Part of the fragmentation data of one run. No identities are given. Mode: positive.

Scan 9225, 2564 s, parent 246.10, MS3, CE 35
peak_mz: [200.1901, 211.0396, 228.0829, 228.9848]
int: [6, 6, 97, 100]

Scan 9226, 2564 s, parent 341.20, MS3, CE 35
peak_mz: [199.0553, 225.1337, 227.0759, 228.2107, 256.1263, 296.0146, 313.2131, 323.3702, 324.1667]
int: [28, 3, 100, 4, 15, 8, 5, 10, 24]

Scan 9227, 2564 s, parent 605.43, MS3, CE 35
peak_mz: [226.1046, 235.1787, 341.3008, 373.1711, 374.0995, 460.2537, 470.1902, 471.2906, 487.6765, 488.3484, 491.5021, 506.3813, 508.1533, 518.0013, 559.5143, 570.3528, 587.4125, 588.4730]
int: [43, 14, 22, 6, 12, 14, 8, 53, 5, 100, 6, 8, 17, 7, 8, 17, 49, 60]

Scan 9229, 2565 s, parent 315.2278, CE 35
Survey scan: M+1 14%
peak_mz: [156.0349, 269.0960, 297.2907]
int: [100, 6, 5]

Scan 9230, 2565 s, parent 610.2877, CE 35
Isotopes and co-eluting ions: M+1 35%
peak_mz: [227.0368, 392.2395, 445.2952, 511.9155, 592.3331]
int: [7, 100, 8, 2, 6]

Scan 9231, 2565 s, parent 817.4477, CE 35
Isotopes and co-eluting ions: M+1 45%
peak_mz: [488.3683, 506.2939, 605.3410, 700.4018, 799.3568]
int: [3, 2, 100, 10, 2]

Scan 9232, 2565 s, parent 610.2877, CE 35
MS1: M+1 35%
peak_mz: [227.0466, 392.2448, 393.3078, 445.2250, 592.3716]
int: [7, 100, 20, 8, 5]

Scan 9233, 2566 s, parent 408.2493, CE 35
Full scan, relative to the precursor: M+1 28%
peak_mz: [249.0630, 277.1327, 390.3545]
int: [15, 100, 2]

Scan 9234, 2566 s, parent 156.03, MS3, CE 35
peak_mz: [68.8849, 69.9948, 72.0206, 81.9831, 84.1762, 84.9081, 85.8973, 87.9750, 96.0576, 97.0347, 99.9834, 114.0830, 121.0524, 128.0599, 136.0376, 138.1162, 138.9776]
int: [5, 7, 3, 6, 3, 4, 7, 100, 3, 4, 60, 8, 10, 12, 12, 75, 2]

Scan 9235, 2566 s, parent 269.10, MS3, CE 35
peak_mz: [78.7362, 139.9413, 151.1133, 154.1479, 156.1007, 165.8931, 183.1737, 223.3976, 225.4470, 240.9935, 252.3362]
int: [2, 2, 2, 4, 100, 3, 3, 3, 22, 3, 8]

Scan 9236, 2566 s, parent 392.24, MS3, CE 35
peak_mz: [199.0871, 227.1064, 245.1762, 277.2196, 295.0796, 374.2695]
int: [19, 100, 2, 6, 7, 11]

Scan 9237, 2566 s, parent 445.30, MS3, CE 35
peak_mz: [209.0914, 227.0932, 231.2062, 232.0276, 248.9481, 258.9209, 277.0924, 280.3259, 285.1025, 298.0904, 303.1011, 326.1818, 348.2809, 356.3061, 374.0432, 399.2669, 417.2659, 427.0035]
int: [6, 95, 7, 28, 7, 13, 70, 15, 9, 16, 6, 6, 10, 8, 21, 36, 100, 63]

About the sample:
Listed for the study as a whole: food metagenome, blank sample
Instrument: LTQ-FT (Thermo Fisher Scientific)
Run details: food: Natto; organism: food metagenome
Data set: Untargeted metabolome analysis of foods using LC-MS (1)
